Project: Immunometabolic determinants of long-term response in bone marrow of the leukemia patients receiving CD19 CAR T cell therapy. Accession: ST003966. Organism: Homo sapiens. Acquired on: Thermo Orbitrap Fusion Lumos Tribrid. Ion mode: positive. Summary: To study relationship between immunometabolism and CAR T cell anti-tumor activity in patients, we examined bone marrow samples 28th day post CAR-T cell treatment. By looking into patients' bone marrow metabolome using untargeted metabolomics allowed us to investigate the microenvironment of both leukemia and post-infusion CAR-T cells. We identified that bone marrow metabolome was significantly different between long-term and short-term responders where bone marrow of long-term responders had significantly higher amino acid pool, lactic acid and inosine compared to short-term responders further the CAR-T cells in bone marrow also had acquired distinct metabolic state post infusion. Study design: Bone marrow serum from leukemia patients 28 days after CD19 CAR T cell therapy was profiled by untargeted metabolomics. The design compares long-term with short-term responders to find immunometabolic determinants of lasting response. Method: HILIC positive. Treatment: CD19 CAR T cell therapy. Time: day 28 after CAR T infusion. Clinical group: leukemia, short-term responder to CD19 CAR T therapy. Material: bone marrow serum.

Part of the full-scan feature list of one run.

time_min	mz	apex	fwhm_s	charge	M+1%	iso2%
9.00	81.0447	5.2e5	32	-	-	-
9.00	302.9462	3.5e5	3	-	-	-
9.00	331.9552	3.2e5	4	-	-	-
9.00	324.9281	3.1e5	3	-	-	-
9.00	164.9299	2.9e5	3	-	-	-
9.00	311.9689	2.3e5	5	-	-	-
9.00	258.1090	2.2e5	4	-	-	-
9.01	293.9996	3.3e5	6	-	-	-
9.01	276.0105	1.8e5	9	-	-	-
9.02	198.0485	4.8e5	2	-	-	-
9.02	241.0796	3.9e5	2	-	-	-
9.02	246.1085	2.0e5	3	-	-	-
9.02	202.9942	1.9e5	27	-	-	-
9.02	157.0607	1.9e5	7	-	-	-
9.03	126.1364	1.3e6	7	-	-	-
9.03	106.0862	8.6e5	5	-	-	-
9.03	80.1310	8.5e5	59	1	5	-
9.03	139.9878	5.3e5	2	-	-	-
9.03	210.9930	2.5e5	16	-	-	-
9.04	108.0555	8.7e5	6	1	9	6
9.04	260.1970	5.4e5	3	-	-	-
9.04	252.0197	3.1e5	29	-	-	-
9.04	228.0198	3.1e5	12	-	-	-
9.04	474.9699	1.7e5	3	-	-	-
9.05	315.0801	1.3e6	3	-	-	-
9.05	376.9933	1.1e6	3	1	12	66
9.05	134.0447	6.9e5	3	-	-	-
9.05	380.9891	4.4e5	3	-	-	-
9.05	465.9680	4.2e5	8	1	16	-
9.05	452.9883	3.4e5	3	-	-	-
9.05	454.9853	1.9e5	3	-	-	-
9.06	188.1758	1.1e6	3	1	10	-
9.06	389.9735	3.2e5	9	-	-	-
9.06	288.2535	2.8e5	23	-	-	-
9.06	700.0131	2.4e5	2	-	-	-
9.06	226.1803	2.1e5	17	-	-	-
9.06	479.0467	3.6e5	4	1	20	-
9.06	245.1133	2.5e5	3	-	-	-
9.06	294.1338	2.1e5	38	1	20	-
9.06	266.1387	2.0e5	34	-	-	-
9.07	443.9864	1.7e6	14	1	16	-
9.07	249.1082	7.2e5	3	-	-	-
9.07	501.0788	2.1e5	10	-	-	-
9.08	350.0153	1.4e6	3	-	-	-
9.08	788.9887	2.0e5	8	-	-	-
9.09	603.7913	1.1e6	2	2	47	-
9.09	143.1179	5.5e5	5	-	-	-
9.09	365.9960	2.7e5	13	-	-	-
9.10	299.0566	7.5e5	14	-	-	-
9.10	125.1073	4.7e5	4	-	-	-
9.10	178.2888	3.5e5	5	-	-	-
9.10	364.0388	3.5e5	14	1	26	-
9.10	137.9874	2.6e5	13	-	-	-
9.10	157.0058	1.9e5	13	-	-	-
9.11	324.0017	8.4e5	15	1	12	-
9.11	388.2302	3.9e5	3	-	-	-
9.11	354.0117	2.2e5	4	-	-	-
9.11	345.9704	2.0e5	7	-	-	-
9.11	259.0330	1.6e5	13	-	-	-
9.12	116.0705	4.1e5	8	-	-	-
9.12	231.0978	2.7e5	4	-	-	-
9.13	175.1442	1.4e6	5	1	9	-
9.13	345.9896	7.9e5	14	-	-	-
9.13	357.2495	5.6e5	4	-	-	-
9.14	187.0714	1.4e6	2	-	-	-
9.14	130.0862	4.9e5	3	-	-	-
9.14	246.1813	3.3e5	2	-	-	-
9.14	522.2034	1.7e5	3	-	-	-
9.15	336.1411	1.7e5	2	-	-	-
9.16	191.0662	9.2e5	3	-	-	-
9.16	84.0807	3.9e5	6	-	-	-
9.16	98.0964	3.5e5	5	-	-	-
9.17	126.1364	1.2e6	5	-	-	-
9.19	189.1346	1.7e6	4	1	7	-
9.19	235.0927	5.2e5	2	-	-	-
9.19	144.1131	2.2e5	5	-	-	-
9.20	126.1364	1.2e6	3	-	-	-
9.20	112.0994	2.2e5	14	-	-	-
9.20	339.0798	2.0e5	2	-	-	-
9.21	300.0246	1.1e6	14	1	9	-
9.21	243.0063	4.0e5	14	-	-	-
9.21	113.9636	3.8e5	12	-	-	-
9.21	111.9843	2.2e5	13	-	-	-
9.21	253.0510	2.0e5	12	-	-	-
9.22	258.0298	1.6e6	14	-	-	-
9.22	691.0113	6.8e5	12	1	36	10
9.22	733.3309	4.9e5	2	2	61	-
9.22	128.9507	4.2e5	14	-	-	-
9.22	319.1249	3.0e5	4	-	-	-
9.22	86.5016	2.9e5	14	-	-	-
9.22	86.5033	2.9e5	14	-	-	-
9.23	351.0127	1.6e6	5	1	12	12
9.23	708.0380	6.2e5	12	1	26	-
9.23	169.9773	5.1e5	14	-	-	-
9.23	221.0769	4.2e5	3	-	-	-
9.23	262.1035	3.8e5	3	-	-	-
9.23	228.1959	3.0e5	40	-	-	-
9.23	284.0330	2.6e5	14	-	-	-
9.23	154.9902	2.6e5	14	-	-	-
9.23	246.1449	2.4e5	3	-	-	-
9.23	247.1402	2.3e5	2	-	-	-
9.23	361.0408	2.1e5	14	-	-	-
9.23	317.1819	2.0e5	3	-	-	-
9.23	229.9985	1.7e5	15	-	-	-
9.24	191.1390	2.5e5	4	-	-	-
9.25	520.1208	1.1e6	3	1	21	-
9.25	125.1073	4.5e5	4	-	-	-
9.25	197.1009	3.0e5	3	-	-	-
9.25	158.0924	2.1e5	4	-	-	-
9.26	238.0381	2.5e5	4	-	-	-
9.26	303.1665	2.0e5	3	-	-	-
9.26	232.1293	2.0e5	3	-	-	-
9.27	110.0712	1.3e6	8	-	-	-
9.27	111.0552	8.5e5	5	-	-	-
9.27	102.0911	5.1e5	2	-	-	-
9.27	322.0770	3.6e5	2	-	-	-
9.27	176.1159	2.8e5	3	-	-	-
9.27	248.0878	1.9e5	4	-	-	-
9.28	117.1022	1.8e6	3	1	6	-
9.28	129.1022	1.0e6	3	1	7	18
9.28	127.0978	7.9e5	5	1	7	-
9.28	574.2940	6.7e5	2	-	-	-
9.28	125.1073	5.2e5	5	-	-	-
9.28	108.0556	3.8e5	13	-	-	-
9.28	148.1097	2.7e5	5	-	-	-
9.28	237.0362	2.1e5	4	-	-	-
9.28	112.0756	2.1e5	8	-	-	-
9.28	490.1197	1.9e5	2	-	-	-
9.28	465.9586	1.8e5	2	-	-	-
9.29	590.0831	5.6e5	3	1	26	-
9.29	391.1859	4.2e5	3	-	-	-
9.29	489.1530	3.9e5	3	-	-	-
9.30	133.0277	1.1e6	2	-	-	-
9.30	461.0034	6.9e5	3	1	17	-
9.30	160.0604	6.8e5	3	-	-	-
9.30	245.0804	5.2e5	3	-	-	-
9.30	267.0623	3.7e5	5	-	-	-
9.30	132.0655	2.9e5	3	-	-	-
9.30	343.0475	2.6e5	3	-	-	-
9.30	285.1195	2.2e5	3	-	-	-
9.30	137.9831	2.1e5	2	-	-	-
9.30	162.1124	2.0e5	18	-	-	-
9.30	365.0294	1.7e5	3	-	-	-
9.30	191.0663	1.7e5	2	-	-	-
9.31	118.0862	6.2e5	9	-	-	-
9.31	475.1373	2.5e5	2	-	-	-
9.31	277.1033	2.0e5	3	-	-	-
9.31	218.9748	1.9e5	4	-	-	-
9.31	242.6420	1.9e5	3	-	-	-
9.32	126.1364	1.3e6	16	-	-	-
9.32	111.0553	9.8e5	5	-	-	-
9.32	85.0647	4.7e5	4	-	-	-
9.32	377.1691	3.4e5	4	1	23	-
9.32	100.0757	2.7e5	10	-	-	-
9.32	363.1546	2.1e5	2	-	-	-
9.32	576.0677	1.9e5	2	-	-	-
9.33	99.0916	1.4e6	6	1	5	-
9.33	70.0651	7.9e5	6	-	-	-
9.33	106.0862	4.8e5	3	-	-	-
9.33	84.0830	1.7e5	6	-	-	-
9.34	478.0992	8.8e5	5	1	24	-
9.34	129.1022	6.4e5	4	-	-	-
9.34	169.0947	5.3e5	8	-	-	-
9.34	271.1038	3.3e5	3	-	-	-
9.34	147.1210	2.6e5	4	-	-	-
9.34	188.1394	2.4e5	11	-	-	-
9.34	375.2240	2.2e5	2	-	-	-
9.34	204.1343	2.0e5	3	-	-	-
9.34	134.0941	1.8e5	5	-	-	-
9.34	175.1268	1.8e5	3	-	-	-
9.35	140.0018	1.3e6	4	-	-	-
9.35	255.0469	8.1e5	4	-	-	-
9.35	205.1546	5.5e5	8	-	-	-
9.35	205.1296	4.1e5	5	-	-	-
9.35	104.9922	3.6e5	3	-	-	-
9.35	302.1348	2.9e5	7	-	-	-
9.35	174.1238	2.8e5	9	-	-	-
9.35	514.0968	2.6e5	5	1	25	-
9.35	80.0494	1.8e5	9	-	-	-
9.36	124.0869	6.8e5	4	-	-	-
9.36	125.1073	5.8e5	2	-	-	-
9.36	85.0760	3.4e5	8	-	-	-
9.36	155.0791	3.2e5	6	-	-	-
9.36	88.0757	3.0e5	17	-	-	-
9.36	500.0811	2.7e5	5	1	30	-
9.36	320.1089	2.5e5	2	-	-	-
9.36	203.1503	2.1e5	11	-	-	-
9.37	304.1617	1.6e6	2	-	-	-
9.37	171.0958	3.4e5	14	-	-	-
9.37	389.9734	2.2e5	4	-	-	-
9.38	174.0874	2.7e5	6	-	-	-
9.38	223.0748	2.6e5	2	-	-	-
9.39	276.1555	1.8e6	2	1	11	-
9.39	140.0018	1.4e6	2	-	-	-
9.39	355.0740	1.0e6	3	-	-	-
9.39	249.0719	3.3e5	2	-	-	-
9.39	298.1377	2.9e5	2	-	-	-
9.39	377.0560	2.5e5	2	-	-	-
9.39	178.0588	2.5e5	15	-	-	-
9.40	106.0862	5.5e5	4	-	-	-
